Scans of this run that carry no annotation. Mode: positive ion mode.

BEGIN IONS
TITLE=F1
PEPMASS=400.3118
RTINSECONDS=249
90.048 287
91.011 24
91.053 47
93.027 23
105.030 24
107.046 47
109.061 26
110.064 21
117.028 20
118.049 34
118.088 56
119.046 54
121.063 39
127.040 30
131.051 26
137.063 29
143.054 23
147.083 24
149.101 51
167.961 34
185.105 21
197.051 26
284.039 30
284.278 999
285.281 225
286.285 33
288.186 22
297.266 38
309.258 23
357.133 77
398.282 59
398.341 24
400.308 88
END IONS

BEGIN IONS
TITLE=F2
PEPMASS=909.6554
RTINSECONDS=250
115.072 7
173.123 8
907.641 31
909.655 999
END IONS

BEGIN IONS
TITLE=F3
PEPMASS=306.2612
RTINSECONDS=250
71.996 999
81.022 59
83.040 214
88.030 70
91.008 58
95.041 117
100.034 229
109.024 59
109.059 60
111.041 63
114.052 370
121.066 55
123.042 91
123.079 54
128.070 348
142.088 213
156.105 148
163.081 66
167.963 498
169.958 59
170.125 95
177.062 49
184.143 170
187.116 54
198.157 120
205.097 54
208.939 51
212.175 79
226.185 115
239.151 54
240.209 134
247.217 56
254.229 181
268.249 97
291.180 52
304.189 148
END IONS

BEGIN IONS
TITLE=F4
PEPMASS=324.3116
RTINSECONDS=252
81.025 23
83.041 43
88.031 68
102.051 47
116.068 34
143.053 29
147.081 21
242.227 999
243.229 137
256.244 188
257.249 22
260.234 24
284.277 41
322.237 75
322.295 22
324.310 236
END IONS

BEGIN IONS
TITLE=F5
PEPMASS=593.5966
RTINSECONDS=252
284.277 983
285.281 209
286.287 20
310.295 999
311.298 201
312.303 35
END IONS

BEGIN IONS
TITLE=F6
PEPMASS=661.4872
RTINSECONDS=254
310.295 999
311.298 249
312.306 27
350.329 627
351.332 177
352.337 28
353.275 111
355.291 59
659.476 51
661.486 280
END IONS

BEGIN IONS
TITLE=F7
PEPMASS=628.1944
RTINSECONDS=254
72.998 95
91.014 97
149.011 60
167.024 104
223.040 724
224.042 129
225.020 407
226.022 88
227.016 55
239.072 43
266.980 56
268.960 40
281.034 46
284.991 565
285.993 132
286.993 74
297.064 76
299.046 785
300.046 162
301.043 125
303.003 139
310.296 182
311.302 68
316.304 162
317.303 59
355.058 999
356.059 324
357.055 177
359.016 400
360.013 116
361.009 67
371.090 173
372.089 53
373.071 97
374.071 55
429.085 56
END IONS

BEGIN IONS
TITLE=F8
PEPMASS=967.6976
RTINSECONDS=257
101.056 6
115.072 11
117.051 5
965.678 53
967.699 999
END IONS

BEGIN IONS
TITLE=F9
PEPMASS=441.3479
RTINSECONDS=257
123.003 105
123.042 57
124.983 35
135.044 42
139.041 27
149.099 39
155.054 30
167.964 43
173.102 38
199.069 30
209.052 34
235.112 53
237.087 27
255.096 30
267.093 41
283.097 40
295.105 27
310.302 78
337.167 26
357.126 31
380.378 35
423.193 31
438.296 26
438.409 32
438.496 31
439.221 32
439.333 107
439.502 28
441.349 999
END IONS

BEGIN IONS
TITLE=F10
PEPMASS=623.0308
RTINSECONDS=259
284.276 120
285.282 41
287.931 47
289.926 72
291.923 42
331.939 72
338.329 152
339.331 38
351.948 80
393.961 127
413.969 144
415.960 126
455.979 137
457.975 69
475.988 203
477.985 325
478.983 58
494.006 37
540.002 967
541.005 80
558.012 333
559.020 47
621.409 46
623.032 999
END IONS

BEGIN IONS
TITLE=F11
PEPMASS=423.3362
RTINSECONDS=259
99.003 53
107.044 79
123.005 83
123.041 89
133.068 65
135.085 82
149.100 58
155.038 157
155.070 55
167.041 56
179.041 85
183.036 83
187.122 61
193.057 146
193.135 73
195.076 62
203.151 95
210.058 59
215.065 58
223.070 68
235.102 62
237.086 69
256.243 262
277.121 96
317.192 56
321.143 61
338.329 152
343.111 55
351.198 73
405.181 78
405.214 63
421.201 281
421.251 119
421.277 108
421.321 75
423.336 999
END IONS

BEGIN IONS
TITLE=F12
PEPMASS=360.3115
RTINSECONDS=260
81.024 130
109.024 130
109.061 152
111.041 213
123.041 162
137.061 95
141.057 106
165.059 122
179.039 188
197.053 103
197.103 139
250.146 107
280.245 118
303.100 115
305.140 136
358.239 148
358.298 181
360.316 999
END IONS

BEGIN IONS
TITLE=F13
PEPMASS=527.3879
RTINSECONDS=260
99.002 18
115.036 18
123.004 24
135.080 18
137.024 24
147.082 14
151.044 17
171.086 13
173.095 13
181.053 34
181.094 16
187.087 15
192.110 179
193.058 39
193.115 18
197.094 38
198.097 20
209.056 45
212.213 38
237.088 31
243.100 23
251.106 18
253.083 25
265.081 14
267.101 21
295.095 17
295.130 18
338.323 23
343.115 21
363.159 18
524.358 50
524.859 30
525.286 77
525.364 63
525.408 45
527.388 999
END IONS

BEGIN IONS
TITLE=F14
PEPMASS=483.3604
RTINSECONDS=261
97.023 49
109.062 69
118.083 30
119.044 30
121.062 39
123.005 66
123.052 38
124.049 29
135.082 52
137.022 33
179.038 42
181.054 60
193.061 33
199.124 29
209.059 38
226.121 89
235.110 42
237.085 108
239.108 31
251.100 29
253.117 56
261.168 29
267.102 37
293.113 34
295.130 35
305.193 33
353.188 39
400.161 68
464.127 165
465.213 37
466.127 38
480.336 77
481.255 207
481.336 43
481.385 42
483.363 999
END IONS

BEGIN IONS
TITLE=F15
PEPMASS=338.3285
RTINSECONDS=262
88.032 24
102.050 24
256.244 999
257.247 167
336.314 20
338.329 157
END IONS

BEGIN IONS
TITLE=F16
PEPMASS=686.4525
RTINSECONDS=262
85.056 17
89.015 51
117.052 17
125.060 17
133.050 53
144.041 16
166.060 21
177.082 62
188.077 26
193.058 18
251.107 19
283.156 23
293.115 16
295.099 32
295.138 38
296.102 32
297.113 23
311.134 16
323.134 33
324.313 287
325.314 77
326.327 44
333.162 21
338.328 30
364.346 416
365.348 108
388.217 16
413.268 18
421.229 24
447.288 16
524.363 17
642.424 28
683.433 52
683.567 23
684.472 30
686.452 999
END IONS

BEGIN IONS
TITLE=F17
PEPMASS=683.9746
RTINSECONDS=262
85.058 90
89.016 262
123.005 130
133.050 385
144.044 87
166.060 119
177.085 158
221.114 100
250.236 93
251.071 84
251.110 88
265.144 65
283.157 142
293.120 73
293.159 69
295.099 457
295.178 65
297.113 143
309.121 71
319.215 67
323.130 75
324.313 902
325.320 136
333.171 82
364.346 999
365.350 157
367.157 87
377.199 90
413.248 163
497.247 68
551.320 117
607.389 79
642.431 124
642.915 73
681.435 122
681.540 126
END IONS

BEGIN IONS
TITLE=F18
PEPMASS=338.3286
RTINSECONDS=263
69.021 59
81.025 69
83.040 147
86.016 51
93.026 87
95.043 101
97.023 91
97.058 175
100.034 127
107.045 97
109.061 104
111.041 103
111.077 71
114.052 100
121.064 170
123.078 37
125.059 69
128.070 81
135.082 193
136.086 44
139.077 77
142.088 64
149.099 136
153.094 35
156.106 54
163.117 83
167.112 42
177.135 40
199.940 54
256.243 999
257.247 179
296.313 39
303.289 105
321.300 86
336.313 52
338.328 317
END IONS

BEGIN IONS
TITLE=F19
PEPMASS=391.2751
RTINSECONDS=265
95.043 65
98.944 43
100.070 42
101.017 44
105.028 38
107.046 67
109.061 65
119.047 50
121.061 52
123.041 35
133.065 63
135.083 34
148.990 999
149.102 64
149.994 76
151.114 35
159.085 33
167.004 63
175.120 47
179.083 35
189.142 34
201.137 49
215.153 41
246.209 43
333.159 42
333.188 44
343.319 76
372.272 35
388.351 93
389.242 148
389.362 41
END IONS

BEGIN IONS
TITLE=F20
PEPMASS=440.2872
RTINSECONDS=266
95.044 11
97.023 11
119.048 30
121.022 10
121.063 19
123.007 20
135.082 9
141.062 10
171.086 10
177.056 10
179.039 12
235.070 12
235.108 18
237.088 10
238.095 9
280.152 380
281.157 74
282.262 11
311.130 11
325.165 10
357.134 37
358.206 298
359.207 50
362.236 153
363.239 34
364.344 71
365.350 12
380.377 11
425.258 10
437.226 26
438.243 9
438.285 16
438.329 12
438.402 17
438.498 66
440.287 999
END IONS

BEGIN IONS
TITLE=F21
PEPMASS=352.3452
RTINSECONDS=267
88.031 24
102.050 26
199.939 33
270.260 999
271.264 184
352.345 213
END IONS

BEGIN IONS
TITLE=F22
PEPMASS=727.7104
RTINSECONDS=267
184.045 21
282.261 23
364.345 999
365.350 261
366.352 37
685.437 45
END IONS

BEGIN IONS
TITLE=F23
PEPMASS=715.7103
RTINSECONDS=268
97.021 30
105.028 37
125.058 26
135.083 27
179.077 26
181.059 30
195.071 42
255.101 29
257.109 82
267.098 41
270.259 88
282.260 38
312.312 51
323.133 29
324.313 64
325.310 38
351.132 33
352.345 807
353.351 191
364.345 999
365.350 180
377.220 36
379.285 28
389.246 34
393.306 27
401.284 46
403.294 176
404.289 51
405.310 354
406.315 84
407.325 115
511.395 26
536.502 62
537.502 43
713.384 48
713.485 63
END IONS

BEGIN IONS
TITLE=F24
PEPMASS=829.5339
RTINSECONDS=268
181.056 29
183.033 11
184.047 37
193.059 13
195.076 13
209.171 15
235.109 13
237.093 13
312.314 24
329.141 13
331.086 276
332.092 27
333.095 14
339.122 11
341.257 13
349.105 25
357.133 12
363.162 15
377.186 10
383.177 14
453.211 11
466.353 12
477.236 11
521.299 11
521.362 11
521.418 40
522.418 15
523.423 14
525.304 17
575.302 162
576.299 43
577.305 17
702.547 10
795.537 13
827.598 16
829.533 999
END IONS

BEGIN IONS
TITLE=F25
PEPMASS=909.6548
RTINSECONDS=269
133.050 17
177.082 16
195.080 6
312.311 10
427.243 6
821.604 10
906.728 6
907.694 7
909.656 999
END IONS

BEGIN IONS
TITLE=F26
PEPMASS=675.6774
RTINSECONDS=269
282.262 29
312.311 999
313.314 207
314.317 24
364.346 972
365.349 266
366.352 34
END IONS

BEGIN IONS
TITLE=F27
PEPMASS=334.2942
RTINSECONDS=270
83.038 39
91.010 50
108.969 42
123.047 50
133.064 41
167.964 999
168.969 53
169.960 84
185.103 38
235.112 51
277.123 59
279.137 66
317.154 38
332.196 97
332.220 124
332.313 78
334.295 134
END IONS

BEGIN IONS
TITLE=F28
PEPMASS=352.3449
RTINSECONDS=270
88.031 27
102.050 33
165.947 22
166.955 20
199.940 76
270.260 999
271.264 174
352.345 167
END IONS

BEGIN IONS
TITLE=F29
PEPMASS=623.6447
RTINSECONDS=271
312.310 493
313.314 109
393.960 25
455.981 27
475.988 35
477.982 57
540.003 110
558.016 49
622.029 999
END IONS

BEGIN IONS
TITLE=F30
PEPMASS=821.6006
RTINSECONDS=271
133.051 9
177.084 6
819.523 6
821.600 999
END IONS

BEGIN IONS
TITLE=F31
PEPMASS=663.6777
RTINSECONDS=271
122.060 54
167.025 81
168.010 81
195.037 41
196.043 24
209.055 39
223.072 29
225.019 65
239.073 59
284.990 41
299.043 51
312.313 105
313.315 32
341.005 33
341.090 82
342.989 25
352.343 86
355.057 72
359.017 310
359.100 126
360.013 51
360.103 25
418.987 27
429.079 65
439.192 33
495.263 97
496.271 26
509.283 23
527.298 999
528.300 280
529.302 94
551.325 73
552.332 24
607.390 34
661.362 27
661.484 28
END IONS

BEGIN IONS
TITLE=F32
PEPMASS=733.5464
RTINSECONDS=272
733.547 999
END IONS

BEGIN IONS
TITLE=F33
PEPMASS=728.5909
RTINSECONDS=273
71.038 35
85.056 130
89.016 600
97.058 68
111.077 47
117.053 106
127.111 51
133.050 999
134.056 51
137.022 43
155.149 44
169.165 52
175.067 40
177.084 594
178.087 46
184.045 105
197.202 36
221.115 150
253.268 81
297.296 40
327.185 58
341.327 93
342.326 38
385.359 52
459.271 73
487.298 40
536.497 101
550.481 82
551.481 49
685.438 349
686.440 147
687.441 47
711.568 144
712.569 81
726.516 207
728.589 237
END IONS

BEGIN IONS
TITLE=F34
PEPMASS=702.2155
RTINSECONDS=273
72.998 59
91.014 60
167.025 196
223.041 530
224.042 65
225.020 196
266.267 94
266.980 85
284.274 72
284.991 311
285.992 94
286.992 66
297.064 149
299.045 578
300.047 140
301.045 99
303.003 106
341.008 110
355.058 999
356.060 279
357.055 198
358.054 59
359.016 707
360.016 135
361.016 142
371.089 194
372.090 79
373.074 91
429.079 246
430.077 80
431.076 78
445.113 61
510.483 344
511.487 143
528.493 61
699.408 69
END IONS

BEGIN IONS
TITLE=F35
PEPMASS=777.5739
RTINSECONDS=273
104.065 14
117.050 15
118.060 14
118.083 20
123.042 26
135.061 14
161.080 16
179.037 14
184.045 54
185.050 15
205.064 14
211.074 13
235.109 14
251.111 15
255.100 19
339.133 16
341.141 16
343.125 18
343.160 17
345.138 19
355.055 23
357.131 21
372.169 14
395.157 14
395.308 14
459.230 16
471.232 17
476.264 13
643.349 15
689.524 59
690.520 32
691.518 23
719.470 15
774.556 50
775.575 80
777.574 999
END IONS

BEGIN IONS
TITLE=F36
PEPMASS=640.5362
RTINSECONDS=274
81.024 68
89.016 307
121.064 210
133.051 585
149.063 341
167.077 95
177.062 310
177.082 227
181.093 146
195.076 139
199.054 73
201.141 294
209.093 357
213.087 241
227.104 156
241.085 281
241.124 121
255.103 206
287.133 117
341.328 92
367.254 103
371.216 72
395.250 115
399.281 91
413.264 179
427.280 165
441.259 296
445.292 79
459.303 186
473.288 999
474.288 141
475.292 85
487.303 934
488.305 173
505.314 380
506.318 86
END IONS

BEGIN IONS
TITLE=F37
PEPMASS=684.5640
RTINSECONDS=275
87.977 245
89.017 284
95.042 206
123.081 187
133.050 539
137.023 211
177.063 153
177.083 314
221.089 281
225.091 164
237.092 149
251.110 162
253.083 181
267.102 174
309.112 156
316.916 663
318.910 573
334.927 999
336.920 429
341.116 140
348.888 248
357.136 455
363.166 166
365.181 185
371.151 394
381.183 152
397.173 151
473.290 664
487.296 618
497.267 172
505.314 634
545.304 214
601.465 345
681.494 180
682.481 245
682.529 181
END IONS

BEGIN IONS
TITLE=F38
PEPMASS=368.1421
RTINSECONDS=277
165.947 247
166.955 287
167.955 30
168.953 22
199.939 999
200.942 115
201.935 124
END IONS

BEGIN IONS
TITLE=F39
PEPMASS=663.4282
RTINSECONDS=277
123.004 28
182.027 58
195.036 44
196.044 46
209.055 26
237.088 29
359.101 217
360.104 28
439.195 24
495.256 50
527.298 999
528.301 292
529.299 86
551.325 32
660.514 112
661.479 29
661.521 49
663.428 322
END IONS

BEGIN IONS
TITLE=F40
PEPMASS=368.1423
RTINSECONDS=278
165.947 271
166.955 248
167.956 30
199.940 999
200.942 95
201.936 129
284.277 88
285.280 25
366.362 23
END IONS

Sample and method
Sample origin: Pseudo-nitzschia multistriata
Acquired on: impact HD
Study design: and exo-metabolomes of different Pseudo-nitzschia multistriata diatom strains were profiled by LC-MS/MS. Cell pellets (endometabolome) and culture medium extracts (exometabolome) from many strains were analysed, together with medium blanks and QC runs.
Extract: methanol; C18 solid phase extraction
Material: culture supernatant (exometabolome)
Data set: Pseudo-nitzschia multistriata
